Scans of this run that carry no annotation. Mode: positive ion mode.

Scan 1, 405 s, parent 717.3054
|Ion m/z|RelativeIntensity|
|:---|:---|
|161.0579|77|
|226.9441|74|
|229.1094|79|
|244.1743|76|
|272.1425|71|
|280.8863|95|
|281.0898|76|
|316.2203|71|
|348.2333|79|
|358.1415|69|
|361.2437|98|
|362.2362|100|
|367.1774|76|
|369.1633|71|
|418.2353|81|
|595.2759|69|
|656.0300|71|
|657.2668|90|
|658.2733|76|
|659.2864|100|
|690.2926|77|
|714.4157|76|

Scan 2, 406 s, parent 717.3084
|Ion m/z|RelativeIntensity|
|:---|:---|
|155.0975|22|
|221.1630|26|
|233.1550|23|
|372.2481|25|
|433.6674|29|
|434.2188|26|
|447.9220|21|
|509.2248|23|
|518.3060|23|
|535.2597|30|
|536.3082|24|
|563.2778|22|
|572.7627|23|
|595.2882|38|
|611.3554|28|
|623.1040|24|
|623.3326|29|
|624.2932|44|
|657.2764|100|
|658.2789|55|
|685.2843|23|
|690.2677|24|

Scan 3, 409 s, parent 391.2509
|Ion m/z|RelativeIntensity|
|:---|:---|
|134.0930|59|
|135.0836|48|
|152.1015|48|
|162.0873|55|
|163.1075|45|
|167.0404|48|
|179.1441|51|
|180.1018|85|
|180.1471|47|
|216.8945|49|
|236.9015|51|
|243.0307|58|
|245.0766|49|
|279.0508|52|
|311.8919|60|
|324.8966|49|
|330.8900|56|
|331.1471|61|
|339.1082|53|
|358.2417|100|
|359.1284|60|
|389.2605|67|

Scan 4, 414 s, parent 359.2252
|Ion m/z|RelativeIntensity|
|:---|:---|
|124.1083|61|
|145.0986|85|
|158.9604|61|
|160.0539|73|
|170.0169|93|
|192.0957|76|
|197.0931|100|
|200.1281|83|
|220.9347|90|
|239.0415|73|
|240.1968|70|
|245.1264|68|
|269.1639|78|
|274.0628|70|
|315.2401|70|
|328.2596|63|
|332.8988|93|
|339.2988|78|
|341.2446|68|
|353.8672|76|
|357.2186|70|
|357.3540|66|

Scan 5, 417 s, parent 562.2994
|Ion m/z|RelativeIntensity|
|:---|:---|
|175.0022|7|
|184.0742|12|
|201.0628|7|
|210.8754|7|
|223.0300|7|
|250.1766|25|
|251.1798|12|
|278.1720|100|
|279.1765|30|
|307.1024|15|
|380.2216|8|
|411.2373|14|
|412.2461|51|
|413.2481|10|
|446.2060|30|
|447.2098|12|
|448.2082|13|
|449.1989|7|
|500.5487|8|
|526.3069|9|
|527.3667|7|
|559.3523|7|

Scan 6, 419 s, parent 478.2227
|Ion m/z|RelativeIntensity|
|:---|:---|
|119.0849|7|
|135.0790|11|
|163.1178|8|
|180.1793|8|
|181.9952|9|
|182.1215|9|
|199.0513|11|
|227.0922|13|
|231.0957|9|
|237.0886|22|
|250.1748|14|
|251.1714|8|
|256.9068|9|
|381.2682|9|
|385.8365|8|
|394.2166|9|
|395.2448|9|
|437.1804|10|
|462.1380|11|
|475.8096|9|
|476.2517|100|
|476.3858|8|

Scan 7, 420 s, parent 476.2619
|Ion m/z|RelativeIntensity|
|:---|:---|
|134.0954|55|
|135.0836|54|
|151.0735|54|
|162.0898|51|
|163.0709|52|
|167.1434|54|
|181.1166|49|
|182.1080|50|
|191.1022|82|
|199.0555|56|
|225.1079|45|
|250.1762|100|
|251.1745|53|
|278.1407|60|
|296.1142|55|
|306.1716|49|
|334.0803|46|
|395.9018|51|
|409.7145|47|
|440.2825|47|
|473.6585|49|
|473.7842|53|

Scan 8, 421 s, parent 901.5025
|Ion m/z|RelativeIntensity|
|:---|:---|
|462.2374|100|
|463.2405|22|
|464.2348|28|
|465.2374|7|

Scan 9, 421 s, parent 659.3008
|Ion m/z|RelativeIntensity|
|:---|:---|
|175.1416|67|
|177.0908|33|
|338.1707|44|
|351.1583|45|
|357.1662|36|
|449.2266|44|
|461.2260|32|
|462.2310|49|
|497.1741|32|
|523.2606|31|
|536.2874|44|
|537.2888|100|
|538.2840|65|
|540.3342|38|
|549.2488|31|
|565.2716|37|
|583.0295|33|
|603.2567|55|
|631.3021|39|
|632.2925|34|
|641.3590|38|
|656.2808|37|

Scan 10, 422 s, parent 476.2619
|Ion m/z|RelativeIntensity|
|:---|:---|
|117.0757|48|
|117.0950|44|
|163.0782|51|
|181.1209|49|
|185.0500|47|
|199.0428|49|
|207.0859|57|
|208.1360|56|
|227.0844|44|
|231.0926|80|
|250.1773|100|
|251.1982|47|
|257.1492|46|
|258.2163|49|
|263.9535|50|
|356.2151|58|
|361.2438|61|
|372.2513|67|
|394.2392|88|
|419.2854|60|
|433.4098|71|
|441.2712|58|

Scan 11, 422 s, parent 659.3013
|Ion m/z|RelativeIntensity|
|:---|:---|
|263.1425|32|
|300.1659|35|
|315.1519|30|
|321.2157|32|
|333.9020|29|
|356.2789|34|
|384.1376|29|
|390.1921|29|
|390.7781|31|
|509.3022|36|
|517.3043|37|
|523.3151|29|
|536.2811|35|
|537.2803|100|
|538.2828|75|
|551.3235|33|
|561.2972|38|
|565.2805|59|
|596.3105|29|
|631.2751|30|
|632.2486|32|
|636.4337|30|

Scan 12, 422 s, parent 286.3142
|Ion m/z|RelativeIntensity|
|:---|:---|
|111.0059|48|
|112.0316|45|
|133.0947|36|
|145.1178|50|
|149.0911|40|
|183.0708|47|
|193.1344|42|
|213.0630|41|
|220.9348|39|
|220.9969|36|
|227.1281|38|
|268.2988|39|
|284.2909|66|
|284.3338|100|

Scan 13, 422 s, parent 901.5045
|Ion m/z|RelativeIntensity|
|:---|:---|
|462.2375|100|
|463.2398|26|
|464.2340|34|
|465.2356|8|

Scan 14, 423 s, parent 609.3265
|Ion m/z|RelativeIntensity|
|:---|:---|
|109.0642|16|
|138.0630|13|
|207.9774|12|
|226.9433|16|
|263.1577|38|
|277.1422|16|
|303.1542|12|
|307.1825|34|
|308.1902|20|
|320.1141|13|
|345.1764|21|
|351.1467|13|
|375.2087|15|
|526.1870|13|
|561.2592|19|
|562.2599|16|
|564.2572|13|
|575.3698|12|
|593.3054|13|
|606.4147|19|
|607.2958|100|
|607.3490|23|

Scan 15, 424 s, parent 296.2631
|Ion m/z|RelativeIntensity|
|:---|:---|
|54.9336|17|
|121.0966|16|
|135.0789|13|
|142.0852|100|
|158.9629|15|
|170.1129|15|
|171.1190|16|
|175.0440|16|
|195.1712|14|
|197.0986|19|
|197.1853|14|
|198.1927|14|
|214.9174|14|
|223.1706|27|
|229.8506|13|
|250.9282|15|
|252.1214|14|
|255.0449|16|
|256.2083|16|
|263.2391|13|
|275.2072|16|
|294.1342|15|

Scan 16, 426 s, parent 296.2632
|Ion m/z|RelativeIntensity|
|:---|:---|
|72.0695|5|
|137.0988|10|
|139.0793|5|
|142.0851|100|
|143.0908|10|
|151.1124|6|
|167.1096|5|
|170.1153|6|
|183.0651|6|
|205.1560|6|
|222.1728|5|
|223.1658|21|
|223.9742|6|
|224.1724|5|
|245.0296|8|
|249.1499|5|
|253.2444|5|
|255.1770|5|
|271.0166|5|
|278.2411|5|
|281.2377|6|
|294.2671|6|

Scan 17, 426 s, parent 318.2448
|Ion m/z|RelativeIntensity|
|:---|:---|
|103.0508|58|
|107.0448|70|
|108.0542|64|
|122.0920|69|
|145.0936|62|
|147.0782|56|
|149.0933|59|
|155.0821|69|
|159.0723|70|
|193.1230|69|
|195.1260|72|
|199.0874|80|
|208.1467|56|
|211.0627|69|
|217.1610|100|
|245.1542|58|
|273.2196|64|
|299.2661|55|
|316.1662|69|

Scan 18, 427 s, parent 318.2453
|Ion m/z|RelativeIntensity|
|:---|:---|
|123.0461|60|
|131.0792|59|
|143.0843|70|
|145.1008|87|
|187.1104|59|
|188.1163|57|
|199.1098|65|
|199.1407|64|
|204.0806|73|
|231.1437|62|
|239.9406|84|
|246.1212|70|
|251.0920|76|
|259.2179|83|
|270.1097|65|
|273.1670|70|
|275.1954|100|
|282.1644|65|
|300.0688|73|
|301.2180|65|
|315.1685|75|
|316.3148|68|

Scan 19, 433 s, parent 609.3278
|Ion m/z|RelativeIntensity|
|:---|:---|
|262.1633|17|
|263.1599|61|
|279.1528|27|
|305.1785|25|
|306.1734|14|
|307.1859|20|
|308.1923|20|
|347.1871|47|
|348.1894|20|
|351.0959|15|
|375.2113|15|
|376.2064|15|
|393.2237|16|
|394.2178|16|
|407.2018|19|
|476.2681|18|
|563.2733|100|
|564.2740|43|
|565.2722|17|
|591.3023|16|
|593.3077|22|
|607.3015|50|

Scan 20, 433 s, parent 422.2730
|Ion m/z|RelativeIntensity|
|:---|:---|
|90.9754|36|
|164.0117|38|
|185.0784|100|
|198.0955|87|
|207.0322|35|
|221.9425|55|
|224.1082|49|
|225.1146|33|
|239.1716|35|
|241.8849|47|
|248.1123|33|
|252.1325|40|
|266.1534|36|
|267.1595|77|
|268.1692|34|
|281.1938|35|
|321.2595|44|
|351.1851|40|
|374.6681|34|
|377.2576|41|
|404.2711|41|
|405.3563|34|

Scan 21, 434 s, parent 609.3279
|Ion m/z|RelativeIntensity|
|:---|:---|
|149.0898|15|
|223.1310|35|
|263.1601|20|
|279.1525|18|
|289.1816|22|
|317.1697|14|
|319.2261|19|
|347.1838|64|
|361.2380|24|
|375.2094|42|
|393.2225|26|
|413.2305|14|
|461.2425|24|
|463.2597|19|
|551.2681|14|
|563.2758|100|
|564.2731|33|
|565.2717|44|
|566.2729|16|
|567.2840|15|
|606.3582|15|
|607.2966|47|

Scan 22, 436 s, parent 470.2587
|Ion m/z|RelativeIntensity|
|:---|:---|
|149.1327|6|
|159.0712|6|
|191.1070|5|
|197.9971|8|
|205.1177|10|
|206.1288|5|
|245.1159|11|
|259.1739|6|
|264.1188|3|
|273.1449|7|
|276.2093|7|
|297.1396|6|
|326.1433|6|
|343.2152|5|
|394.2606|7|
|401.1511|5|
|409.2640|6|
|467.5338|4|
|468.4023|5|
|470.2519|100|

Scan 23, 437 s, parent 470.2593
|Ion m/z|RelativeIntensity|
|:---|:---|
|150.1356|20|
|159.0459|18|
|205.1217|100|
|206.1239|32|
|213.1037|20|
|215.0315|27|
|242.2837|23|
|248.1237|18|
|251.1586|23|
|264.1154|20|
|279.1342|20|
|283.1622|21|
|291.1486|18|
|291.1724|19|
|359.1776|31|
|372.2669|19|
|386.2120|22|
|409.2837|20|
|420.2807|23|
|438.7800|19|
|456.9116|22|
|467.5370|45|

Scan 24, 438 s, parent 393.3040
|Ion m/z|RelativeIntensity|
|:---|:---|
|127.1065|13|
|167.1050|16|
|168.9937|16|
|173.0515|17|
|177.1282|18|
|197.1145|13|
|201.0643|16|
|207.0604|15|
|215.1164|20|
|243.0932|16|
|245.1955|17|
|249.0973|13|
|316.1637|14|
|319.2252|13|
|327.2585|13|
|333.2735|100|
|334.2689|14|
|351.2632|16|
|351.9723|16|
|376.2602|15|
|391.2274|22|
|391.3135|26|

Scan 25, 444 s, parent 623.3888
|Ion m/z|RelativeIntensity|
|:---|:---|
|48.9920|5|
|88.8839|5|
|102.9460|5|
|127.9109|6|
|193.0809|24|
|197.0763|35|
|213.9937|5|
|219.1675|5|
|254.1389|6|
|273.0853|5|
|307.1501|31|
|367.1708|100|
|368.1726|27|
|369.1764|9|
|477.2868|6|
|489.1080|5|
|567.7572|5|
|569.8648|6|
|593.2625|7|
|620.3242|5|
|620.4401|7|
|621.3160|6|

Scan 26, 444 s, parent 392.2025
|Ion m/z|RelativeIntensity|
|:---|:---|
|122.0974|8|
|145.0939|5|
|163.1153|6|
|168.0993|13|
|174.1343|6|
|196.0937|100|
|197.1024|21|
|214.1102|6|
|217.2025|5|
|230.0712|6|
|260.1678|6|
|273.0130|5|
|293.2409|5|
|315.1661|5|
|328.2527|5|
|334.2695|5|
|359.2305|5|
|389.2482|6|

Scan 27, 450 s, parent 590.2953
|Ion m/z|RelativeIntensity|
|:---|:---|
|162.0914|50|
|164.1063|60|
|183.0441|38|
|185.0557|35|
|187.1137|35|
|202.1155|34|
|209.1563|43|
|226.9512|39|
|235.1254|35|
|250.1777|59|
|258.1596|36|
|290.0970|36|
|311.2530|40|
|340.2225|51|
|357.2154|36|
|361.2306|36|
|365.2344|36|
|372.2514|96|
|394.2309|100|
|395.2383|95|
|454.2800|36|
|544.2362|50|

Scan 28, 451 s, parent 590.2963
|Ion m/z|RelativeIntensity|
|:---|:---|
|94.0631|19|
|138.0890|20|
|149.0924|23|
|157.0647|29|
|158.0661|19|
|162.0908|55|
|204.0995|27|
|222.0518|18|
|230.1167|18|
|230.1529|18|
|250.1761|37|
|273.1761|21|
|322.1666|20|
|342.2443|21|
|348.2458|29|
|372.2521|29|
|375.2092|29|
|380.2393|19|
|394.2319|100|
|395.2378|71|
|412.2505|19|
|544.2476|24|

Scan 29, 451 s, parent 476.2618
|Ion m/z|RelativeIntensity|
|:---|:---|
|146.0979|31|
|149.0597|35|
|163.0742|38|
|164.1032|29|
|176.1124|42|
|182.0921|31|
|183.1221|34|
|201.0445|28|
|206.1106|25|
|213.0835|27|
|223.1320|38|
|231.0971|28|
|250.1804|26|
|279.1525|41|
|287.8538|25|
|310.2986|25|
|321.2196|27|
|323.2173|100|
|394.2354|50|
|396.2419|27|
|430.2215|31|
|440.3064|32|

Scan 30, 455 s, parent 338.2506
|Ion m/z|RelativeIntensity|
|:---|:---|
|97.1004|13|
|117.0649|12|
|121.0630|16|
|128.1046|11|
|139.1434|12|
|156.1326|13|
|165.0196|13|
|179.1842|14|
|187.0672|15|
|193.1483|14|
|193.1704|13|
|206.0276|11|
|213.0688|15|
|229.0639|13|
|245.1796|16|
|261.0771|16|
|268.2913|13|
|318.2157|13|
|320.3006|13|
|336.2501|100|
|336.3213|12|
|336.3870|12|

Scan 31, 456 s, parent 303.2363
|Ion m/z|RelativeIntensity|
|:---|:---|
|93.0690|65|
|120.0926|55|
|121.1024|54|
|133.0995|64|
|136.1266|77|
|161.1301|100|
|163.1280|69|
|175.1413|61|
|179.1096|53|
|183.1198|55|
|189.0898|53|
|189.1579|64|
|201.1277|54|
|215.1467|70|
|217.1702|59|
|222.1554|55|
|233.1542|55|
|242.1566|64|
|264.0829|53|
|285.2168|65|
|286.2129|53|
|301.1674|82|

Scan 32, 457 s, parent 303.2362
|Ion m/z|RelativeIntensity|
|:---|:---|
|91.0547|61|
|108.0855|56|
|133.0970|77|
|136.1244|66|
|143.0871|62|
|145.0993|94|
|146.0761|67|
|147.1156|99|
|157.0991|100|
|165.0913|58|
|167.1034|73|
|183.0332|70|
|189.1667|62|
|216.1040|66|
|226.0976|59|
|227.8848|58|
|233.1537|68|
|254.1675|57|
|257.1899|73|
|258.1494|57|
|285.2209|58|
|301.1733|89|

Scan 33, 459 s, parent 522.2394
|Ion m/z|RelativeIntensity|
|:---|:---|
|144.0531|11|
|145.0616|14|
|162.1028|9|
|171.0777|10|
|185.0904|9|
|186.1047|9|
|270.3097|12|
|307.1298|8|
|313.1775|16|
|327.1892|25|
|341.2042|21|
|341.8265|9|
|342.2159|100|
|343.2223|32|
|343.2573|9|
|373.2011|9|
|374.2080|14|
|386.1786|13|
|389.7329|10|
|458.2657|84|
|459.2673|27|
|460.2578|18|

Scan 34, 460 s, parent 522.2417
|Ion m/z|RelativeIntensity|
|:---|:---|
|145.0636|4|
|152.1411|6|
|171.0788|4|
|172.0817|4|
|185.0881|5|
|234.1548|3|
|313.1783|5|
|314.1758|6|
|327.1883|7|
|335.1447|4|
|341.2096|16|
|342.2152|100|
|343.2189|26|
|344.2186|6|
|374.2032|5|
|384.2491|4|
|385.1736|5|
|385.2428|7|
|389.1745|5|
|458.2673|48|
|459.2696|15|
|520.2975|4|

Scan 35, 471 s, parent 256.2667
|Ion m/z|RelativeIntensity|
|:---|:---|
|103.0733|63|
|109.1039|73|
|125.0972|100|
|144.0124|64|
|144.1390|64|
|156.9794|85|
|163.1154|69|
|165.1681|86|
|167.0715|61|
|169.1230|61|
|171.1167|80|
|172.9440|73|
|180.9765|63|
|181.1264|86|
|187.0810|71|
|187.1490|85|
|189.1694|61|
|207.1806|85|
|213.9269|68|
|214.1220|61|
|226.0797|61|
|231.0868|64|

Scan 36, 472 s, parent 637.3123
|Ion m/z|RelativeIntensity|
|:---|:---|
|158.9607|22|
|226.9461|37|
|288.9205|21|
|306.2103|26|
|319.2181|22|
|430.9113|22|
|439.2099|23|
|450.1599|21|
|450.2252|22|
|478.2357|22|
|492.2183|25|
|509.1862|21|
|515.8032|23|
|537.2396|28|
|577.2858|48|
|579.2634|47|
|580.2668|38|
|605.4593|25|
|607.2906|33|
|633.5107|28|
|635.4086|25|
|637.3050|100|

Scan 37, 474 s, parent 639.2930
|Ion m/z|RelativeIntensity|
|:---|:---|
|128.1183|33|
|133.0627|26|
|204.0671|28|
|209.1219|32|
|228.2006|27|
|381.3114|25|
|449.1724|27|
|478.2024|32|
|479.2111|39|
|480.2140|25|
|546.8082|30|
|547.2699|31|
|551.2273|50|
|561.2994|34|
|562.2867|67|
|563.7812|29|
|579.2563|100|
|580.2637|34|
|581.2583|27|
|637.2523|25|
|637.3004|94|
|637.3652|39|

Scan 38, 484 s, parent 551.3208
|Ion m/z|RelativeIntensity|
|:---|:---|
|115.0538|28|
|131.0910|25|
|147.1125|31|
|175.1471|27|
|177.0567|28|
|195.1147|24|
|235.1315|27|
|251.1748|25|
|257.1879|25|
|277.2091|24|
|291.1285|25|
|291.1897|40|
|335.2227|67|
|365.2159|24|
|373.2164|36|
|397.0239|25|
|437.1227|25|
|501.1145|25|
|505.1995|32|
|509.2697|24|
|548.2891|29|
|549.2916|100|

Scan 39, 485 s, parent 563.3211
|Ion m/z|RelativeIntensity|
|:---|:---|
|219.0638|57|
|220.9251|74|
|223.1330|57|
|242.1232|57|
|278.1732|74|
|301.1848|61|
|307.2180|61|
|330.8404|61|
|344.1971|57|
|347.2138|78|
|348.2250|60|
|362.9301|58|
|398.7195|62|
|424.8967|100|
|425.8943|64|
|430.2102|61|
|435.3107|58|
|477.3401|66|
|521.3878|57|
|542.3453|68|
|560.3535|68|
|561.2670|70|

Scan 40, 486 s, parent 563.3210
|Ion m/z|RelativeIntensity|
|:---|:---|
|158.9606|21|
|179.1064|21|
|188.0978|17|
|218.1306|16|
|226.9525|57|
|233.0364|18|
|235.1296|23|
|239.0911|18|
|294.9392|16|
|323.1387|17|
|347.2174|100|
|354.0026|16|
|362.9278|25|
|368.2535|16|
|401.4538|18|
|412.2852|16|
|426.8840|22|
|487.2482|19|
|491.2808|17|
|492.3224|18|
|504.1530|19|
|549.3846|18|

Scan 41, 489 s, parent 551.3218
|Ion m/z|RelativeIntensity|
|:---|:---|
|151.1103|8|
|158.9656|8|
|177.0619|10|
|234.1192|8|
|235.0917|8|
|323.1977|8|
|332.2154|8|
|332.3474|9|
|335.2188|100|
|336.2196|32|
|337.2163|7|
|375.6617|8|
|398.9214|8|
|418.8798|13|
|439.1053|8|
|440.2543|13|
|456.6607|8|
|481.2826|16|
|489.1698|8|
|510.4692|8|
|536.9854|9|
|549.2977|12|

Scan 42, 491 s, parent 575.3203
|Ion m/z|RelativeIntensity|
|:---|:---|
|118.0686|10|
|133.0995|8|
|168.1229|10|
|206.9946|9|
|273.1219|9|
|297.0916|8|
|341.2094|7|
|359.2169|36|
|360.2239|7|
|361.2331|8|
|447.1963|10|
|449.1893|9|
|477.2310|9|
|490.2626|10|
|506.0679|8|
|507.3134|9|
|533.2567|12|
|549.2897|9|
|551.2673|8|
|555.8793|8|
|563.3513|8|
|575.3138|100|

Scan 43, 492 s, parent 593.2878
|Ion m/z|RelativeIntensity|
|:---|:---|
|233.1579|29|
|282.1685|28|
|323.1559|25|
|367.1581|33|
|397.1942|25|
|403.3063|26|
|420.2686|26|
|467.2181|28|
|478.2321|26|
|480.2354|25|
|536.2834|25|
|537.2928|30|
|548.2623|30|
|549.2524|60|
|550.2192|61|
|552.7767|30|
|575.2615|48|
|577.2534|29|
|578.2585|100|
|579.2382|46|
|590.2827|31|
|591.2932|45|

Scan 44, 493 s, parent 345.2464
|Ion m/z|RelativeIntensity|
|:---|:---|
|95.1005|5|
|141.1321|5|
|151.0907|5|
|156.1476|5|
|163.1128|5|
|174.0976|5|
|221.0179|8|
|223.1921|6|
|240.2342|8|
|263.1510|5|
|265.2455|9|
|267.1290|5|
|280.1927|5|
|291.0774|5|
|291.1216|5|
|302.1453|5|
|305.1293|6|
|315.2299|7|
|315.3218|5|
|318.9726|6|
|343.1460|8|
|343.2248|100|

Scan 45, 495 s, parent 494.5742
|Ion m/z|RelativeIntensity|
|:---|:---|
|154.0628|68|
|172.1176|79|
|219.0984|74|
|226.9517|82|
|242.0914|86|
|251.1301|89|
|253.1433|100|
|288.9181|53|
|320.2673|72|
|369.2963|70|
|386.0316|70|
|411.1295|72|
|424.8831|65|
|430.1671|63|
|461.5131|63|
|492.2333|61|
|492.4697|49|

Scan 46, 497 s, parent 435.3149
|Ion m/z|RelativeIntensity|
|:---|:---|
|153.0939|33|
|216.9215|31|
|221.1573|25|
|226.9517|26|
|240.0680|24|
|290.1177|27|
|294.1011|31|
|337.1731|26|
|359.3294|23|
|374.2672|28|
|375.2842|100|
|375.4040|23|
|376.2874|68|
|377.2961|18|
|377.8954|23|
|421.3553|30|
|433.1706|24|
|433.2884|34|

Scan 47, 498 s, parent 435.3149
|Ion m/z|RelativeIntensity|
|:---|:---|
|182.9714|35|
|186.0779|28|
|214.0114|38|
|226.9526|34|
|302.1143|28|
|341.6682|30|
|353.2636|27|
|354.1975|30|
|375.2859|100|
|376.2864|25|
|393.7903|29|
|411.7359|28|
|414.9528|36|
|415.2002|27|
|429.4128|28|
|430.1721|28|
|433.2839|38|
|433.3582|27|

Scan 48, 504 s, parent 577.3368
|Ion m/z|RelativeIntensity|
|:---|:---|
|131.0885|19|
|158.9579|14|
|177.1358|15|
|207.0944|13|
|212.1198|14|
|220.9318|13|
|306.1644|17|
|321.2424|16|
|353.8935|14|
|359.2230|20|
|361.2339|100|
|362.2388|23|
|363.2386|18|
|393.8687|15|
|439.2467|15|
|440.2484|14|
|458.9258|15|
|477.2213|14|
|511.3099|15|
|512.2104|14|
|545.1747|14|
|575.3098|86|

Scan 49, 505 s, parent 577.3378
|Ion m/z|RelativeIntensity|
|:---|:---|
|135.1186|4|
|161.1288|4|
|257.1873|6|
|275.1949|7|
|303.2304|6|
|321.2411|5|
|323.2457|5|
|343.2268|16|
|358.2299|5|
|358.7221|4|
|361.2344|100|
|362.2356|24|
|363.2383|6|
|466.7800|4|
|575.3095|12|

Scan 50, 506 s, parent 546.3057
|Ion m/z|RelativeIntensity|
|:---|:---|
|232.1672|3|
|250.1748|6|
|251.1696|3|
|278.1711|100|
|279.1743|17|
|412.2454|11|
|413.2463|5|
|428.2462|5|
|446.2041|8|
|447.2115|7|
|448.2053|7|
|449.2101|8|
|510.3191|6|
|511.3224|3|

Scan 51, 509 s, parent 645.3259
|Ion m/z|RelativeIntensity|
|:---|:---|
|343.2227|4|
|361.2336|19|
|362.2331|4|
|363.2407|3|
|563.2898|3|
|577.3259|100|
|578.3276|39|
|579.3250|44|
|580.3273|10|
|581.3353|4|
|642.3022|5|

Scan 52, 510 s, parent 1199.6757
|Ion m/z|RelativeIntensity|
|:---|:---|
|361.2348|10|
|362.2327|6|
|367.1931|8|
|381.2030|6|
|409.2000|8|
|577.3266|100|
|578.3326|43|
|579.3265|36|
|580.3255|22|
|595.2900|8|
|639.2918|9|
|640.2958|11|
|641.2910|13|
|643.3834|6|
|645.0909|6|
|645.3161|48|
|645.4188|6|
|646.3105|32|
|647.3037|18|
|648.3145|13|
|682.7708|6|
|895.4056|6|

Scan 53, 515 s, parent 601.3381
|Ion m/z|RelativeIntensity|
|:---|:---|
|158.9606|50|
|167.1023|54|
|177.1122|52|
|219.1283|59|
|219.1782|56|
|226.9483|68|
|240.1940|51|
|277.1823|50|
|297.1255|54|
|311.9309|54|
|385.2352|100|
|386.2356|79|
|397.0411|50|
|430.9233|66|
|451.7656|56|
|465.2711|51|
|474.2870|59|
|475.8010|55|
|503.2191|63|
|514.8087|51|
|596.7824|65|
|598.2806|50|

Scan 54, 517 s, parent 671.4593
|Ion m/z|RelativeIntensity|
|:---|:---|
|140.0723|26|
|158.9580|24|
|344.4066|25|
|366.9023|28|
|385.2345|41|
|394.2125|24|
|430.9065|25|
|453.2514|26|
|476.3044|26|
|545.3457|56|
|563.2570|25|
|566.1835|33|
|585.3729|44|
|601.3219|44|
|601.3641|24|
|603.3641|29|
|623.2843|53|
|624.2940|38|
|625.4095|42|
|653.4351|70|
|669.3303|100|
|669.4193|34|

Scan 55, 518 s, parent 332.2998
|Ion m/z|RelativeIntensity|
|:---|:---|
|105.0695|100|
|106.0712|29|
|106.0896|34|
|121.0965|27|
|122.0956|28|
|141.0563|29|
|142.1172|39|
|151.1444|31|
|156.1450|42|
|163.1101|26|
|170.1519|35|
|189.1637|30|
|205.1913|26|
|210.0522|29|
|210.1907|36|
|211.1990|29|
|228.2302|28|
|247.2065|32|
|252.2512|30|
|275.9013|36|
|289.1854|41|
|313.2807|31|

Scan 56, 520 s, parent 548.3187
|Ion m/z|RelativeIntensity|
|:---|:---|
|203.0623|4|
|250.1774|5|
|278.1713|100|
|279.1743|24|
|412.2436|16|
|413.2483|4|
|446.2059|8|
|447.2119|7|
|448.2108|4|
|449.2122|4|
|546.2963|7|

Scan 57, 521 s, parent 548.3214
|Ion m/z|RelativeIntensity|
|:---|:---|
|278.1718|100|
|279.1744|16|
|412.2439|14|
|446.2057|4|
|447.2105|6|

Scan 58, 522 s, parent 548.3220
|Ion m/z|RelativeIntensity|
|:---|:---|
|278.1716|100|
|279.1743|15|
|412.2439|17|
|413.2459|5|
|446.2049|6|
|447.2108|5|

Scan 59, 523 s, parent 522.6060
|Ion m/z|RelativeIntensity|
|:---|:---|
|147.0832|41|
|153.0934|27|
|161.1308|28|
|164.0953|33|
|180.0544|31|
|198.0639|34|
|235.0426|27|
|270.3156|57|
|291.1517|27|
|303.1559|32|
|303.2073|28|
|304.2310|29|
|351.2550|37|
|360.7104|38|
|372.2512|100|
|400.3294|28|
|434.2594|29|
|483.3452|30|
|520.3187|20|

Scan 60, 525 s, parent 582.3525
|Ion m/z|RelativeIntensity|
|:---|:---|
|153.0984|6|
|255.2345|7|
|278.1505|9|
|290.0863|7|
|294.8858|7|
|302.0515|6|
|333.1603|9|
|361.2376|14|
|363.2511|15|
|363.7712|9|
|364.2469|10|
|367.2301|7|
|386.1530|8|
|403.0020|8|
|452.0402|7|
|509.0306|9|
|511.1704|7|
|547.8547|9|
|554.0635|6|
|574.2487|10|
|579.3342|100|
|580.3387|81|

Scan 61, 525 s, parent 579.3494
|Ion m/z|RelativeIntensity|
|:---|:---|
|257.1876|3|
|277.2137|5|
|361.2350|23|
|362.2378|4|
|363.2495|22|
|364.2515|6|
|365.1812|3|
|577.3252|100|
|577.4149|4|

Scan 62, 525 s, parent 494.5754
|Ion m/z|RelativeIntensity|
|:---|:---|
|163.1102|35|
|222.9423|31|
|223.0938|32|
|226.9470|56|
|234.1069|29|
|242.2856|78|
|245.2233|31|
|270.3230|28|
|278.1706|32|
|288.9178|100|
|293.0024|29|
|351.1322|40|
|381.2954|35|
|399.7287|32|
|429.3506|28|
|443.8139|29|
|451.3637|33|
|477.2735|26|
|492.5651|31|

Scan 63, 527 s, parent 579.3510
|Ion m/z|RelativeIntensity|
|:---|:---|
|151.1202|4|
|163.1486|3|
|217.1442|3|
|226.9478|4|
|231.1717|4|
|321.0878|4|
|342.2020|3|
|361.2342|14|
|362.2372|7|
|363.2486|44|
|364.2493|6|
|365.2539|5|
|380.2279|4|
|421.1875|3|
|429.2068|4|
|460.2281|4|
|535.2647|4|
|541.1172|4|
|564.1500|3|
|568.4743|4|
|576.3159|4|
|577.3247|100|

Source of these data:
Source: Cyanobacteria
Instrument: maXis
Preparation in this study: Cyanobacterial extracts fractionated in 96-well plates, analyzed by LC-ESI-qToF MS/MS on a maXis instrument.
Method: LC-ESI-qToF MS/MS, maXis
Project: Cyanobacteria
MassIVE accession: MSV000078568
